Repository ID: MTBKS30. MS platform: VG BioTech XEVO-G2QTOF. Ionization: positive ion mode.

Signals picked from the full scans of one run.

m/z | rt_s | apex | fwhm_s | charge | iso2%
147.081 | 277 | 1.6e2 | 4 | - | -
174.097 | 277 | 1.3e2 | 3 | - | -
125.059 | 277 | 1.3e2 | 4 | - | -
301.157 | 277 | 9.1e1 | 6 | - | -
151.074 | 277 | 8.5e1 | 6 | - | -
147.116 | 277 | 5.8e1 | 3 | - | -
287.151 | 277 | 4.0e1 | 8 | - | -
341.152 | 277 | 2.4e1 | 6 | - | -
123.082 | 278 | 2.8e2 | 5 | - | -
137.094 | 284 | 4.3e2 | 4 | 1 | -
191.143 | 284 | 8.1e2 | 4 | - | -
133.099 | 284 | 6.6e2 | 4 | - | -
457.208 | 284 | 2.0e2 | 3 | - | -
421.183 | 284 | 1.6e2 | 3 | - | -
209.154 | 285 | 3.6e2 | 7 | - | -
439.205 | 285 | 1.4e2 | 4 | 1 | -
149.130 | 286 | 6.9e1 | 2 | - | -
123.080 | 291 | 6.9e1 | 6 | - | -
95.084 | 291 | 6.8e1 | 3 | - | -
135.117 | 292 | 7.8e2 | 4 | 1 | -
109.101 | 292 | 4.1e2 | 3 | - | -
120.089 | 292 | 1.0e2 | 3 | - | -
151.148 | 292 | 7.8e1 | 3 | - | -
149.133 | 292 | 4.8e1 | 5 | - | -
211.169 | 293 | 2.1e3 | 4 | - | -
193.158 | 293 | 1.0e3 | 3 | - | -
459.224 | 293 | 7.9e2 | 3 | - | -
175.147 | 293 | 7.5e2 | 3 | 1 | -
119.084 | 293 | 3.2e2 | 5 | - | -
137.098 | 293 | 1.8e2 | 3 | - | -
107.083 | 293 | 8.8e1 | 7 | - | -
212.164 | 294 | 1.2e2 | 4 | - | -
125.095 | 296 | 4.8e1 | 6 | - | -
299.162 | 299 | 2.5e2 | 4 | - | -
608.290 | 315 | 2.6e3 | 3 | - | -
422.200 | 315 | 2.6e3 | 2 | - | -
590.281 | 315 | 2.4e3 | 3 | 1 | -
122.026 | 315 | 1.0e3 | 3 | - | -
301.182 | 315 | 9.9e2 | 3 | - | -
169.086 | 315 | 8.2e2 | 6 | - | -
283.167 | 315 | 7.4e2 | 3 | - | -
265.159 | 315 | 3.0e2 | 3 | - | -
404.194 | 315 | 1.3e2 | 3 | - | -
737.334 | 322 | 2.1e3 | 2 | - | -
719.325 | 322 | 5.8e2 | 3 | - | -
173.088 | 323 | 3.9e1 | 4 | - | -
485.250 | 326 | 6.1e2 | 5 | - | -
169.085 | 328 | 1.5e3 | 7 | - | -
504.270 | 328 | 3.1e2 | 4 | - | -
467.258 | 328 | 1.3e2 | 6 | - | -
107.090 | 329 | 3.0e1 | 7 | - | -
123.080 | 330 | 3.3e2 | 8 | - | -
151.075 | 330 | 2.3e1 | 8 | - | -
123.077 | 331 | 1.1e2 | 6 | - | -
450.234 | 333 | 6.3e1 | 9 | - | -
107.082 | 333 | 2.2e1 | 7 | - | -
442.305 | 344 | 3.6e2 | 4 | - | -
255.208 | 344 | 1.7e2 | 4 | - | -
159.118 | 344 | 1.3e2 | 5 | - | -
567.227 | 349 | 1.8e3 | 8 | 1 | 16
451.257 | 349 | 5.5e1 | 7 | - | -
151.067 | 349 | 4.7e1 | 8 | - | -
169.085 | 349 | 1.8e3 | 8 | - | -
123.078 | 349 | 4.1e2 | 7 | - | -
381.145 | 349 | 1.1e2 | 6 | - | -
107.083 | 349 | 7.2e1 | 4 | - | -
549.214 | 351 | 9.5e1 | 7 | - | -
469.253 | 351 | 7.9e1 | 8 | - | -
191.108 | 351 | 5.6e1 | 8 | - | -
532.216 | 351 | 5.3e1 | 6 | - | -
171.080 | 351 | 5.2e1 | 7 | - | -
433.243 | 353 | 1.2e2 | 6 | - | -
125.059 | 353 | 9.5e1 | 6 | - | -
107.086 | 353 | 8.2e1 | 3 | - | -
531.214 | 354 | 1.2e2 | 4 | - | -
265.154 | 355 | 7.5e1 | 12 | - | -
125.094 | 366 | 4.1e1 | 5 | - | -
123.079 | 377 | 1.0e2 | 5 | - | -
157.098 | 388 | 3.9e1 | 1 | - | -
439.288 | 389 | 1.5e2 | 1 | - | -
439.271 | 390 | 3.9e1 | 4 | - | -
169.084 | 401 | 1.4e2 | 2 | - | -
123.083 | 401 | 7.5e1 | 4 | - | -
159.116 | 402 | 6.5e1 | 2 | - | -
423.286 | 402 | 6.0e2 | 4 | - | -
133.102 | 402 | 6.5e1 | 2 | - | -
169.091 | 403 | 1.3e2 | 4 | - | -
423.299 | 403 | 4.0e2 | 4 | - | -
405.283 | 403 | 9.4e1 | 5 | - | -
449.228 | 408 | 1.5e2 | 3 | - | -
469.258 | 414 | 3.0e3 | 3 | - | -
283.168 | 414 | 1.7e3 | 5 | 1 | -
433.238 | 414 | 1.2e3 | 3 | - | -
123.081 | 414 | 8.9e1 | 6 | - | -
169.086 | 415 | 1.4e3 | 5 | - | -
265.158 | 415 | 7.2e2 | 5 | - | -
433.231 | 433 | 2.4e2 | 1 | - | -
434.245 | 433 | 6.7e1 | 2 | - | -
435.246 | 442 | 1.2e2 | 3 | - | -
449.237 | 488 | 1.3e2 | 3 | - | -
450.233 | 488 | 5.3e1 | 2 | - | -
97.101 | 656 | 7.1e1 | 5 | - | -
621.272 | 666 | 3.3e3 | 2 | 1 | 10
561.246 | 666 | 7.6e2 | 2 | - | -
474.203 | 666 | 5.5e1 | 2 | - | -
533.254 | 670 | 1.6e3 | 3 | 1 | -
505.232 | 670 | 1.7e2 | 3 | - | -
460.237 | 670 | 1.3e2 | 3 | - | -
593.276 | 671 | 1.1e4 | 3 | 1 | 10
592.269 | 671 | 6.8e2 | 3 | - | -
460.215 | 671 | 2.6e2 | 3 | - | -
505.271 | 671 | 2.5e1 | 3 | - | -
461.240 | 671 | 2.2e2 | 3 | - | -
459.215 | 671 | 1.8e2 | 3 | - | -
462.223 | 671 | 5.7e1 | 2 | - | -
124.112 | 679 | 1.5e2 | 4 | - | -
224.162 | 679 | 2.9e2 | 2 | - | -
606.287 | 683 | 3.3e2 | 3 | - | -
607.292 | 683 | 8.4e3 | 3 | 1 | 10
547.270 | 683 | 1.4e3 | 3 | 1 | -
548.266 | 683 | 4.8e2 | 3 | - | -
461.237 | 683 | 2.9e2 | 3 | - | -
460.227 | 685 | 1.5e2 | 3 | - | -
473.225 | 685 | 4.8e1 | 3 | - | -
446.216 | 686 | 2.8e1 | 4 | - | -
461.224 | 686 | 8.1e1 | 3 | - | -
608.303 | 687 | 3.5e2 | 2 | - | -
547.273 | 687 | 1.9e2 | 3 | - | -
606.276 | 687 | 1.4e2 | 2 | - | -
141.960 | 693 | 1.4e2 | 6 | - | -
97.967 | 703 | 4.2e1 | 6 | - | -
224.164 | 704 | 1.6e2 | 3 | - | -
141.960 | 707 | 9.4e1 | 6 | - | -
338.340 | 712 | 9.2e2 | 3 | - | -
321.321 | 712 | 1.1e2 | 3 | - | -
303.299 | 714 | 6.2e1 | 2 | - | -
97.968 | 736 | 3.4e1 | 8 | - | -
97.968 | 760 | 9.7e1 | 11 | - | -
97.966 | 796 | 4.4e1 | 8 | - | -
97.971 | 801 | 4.8e1 | 6 | - | -
97.968 | 822 | 2.0e1 | 4 | - | -
97.968 | 886 | 5.8e1 | 4 | - | -
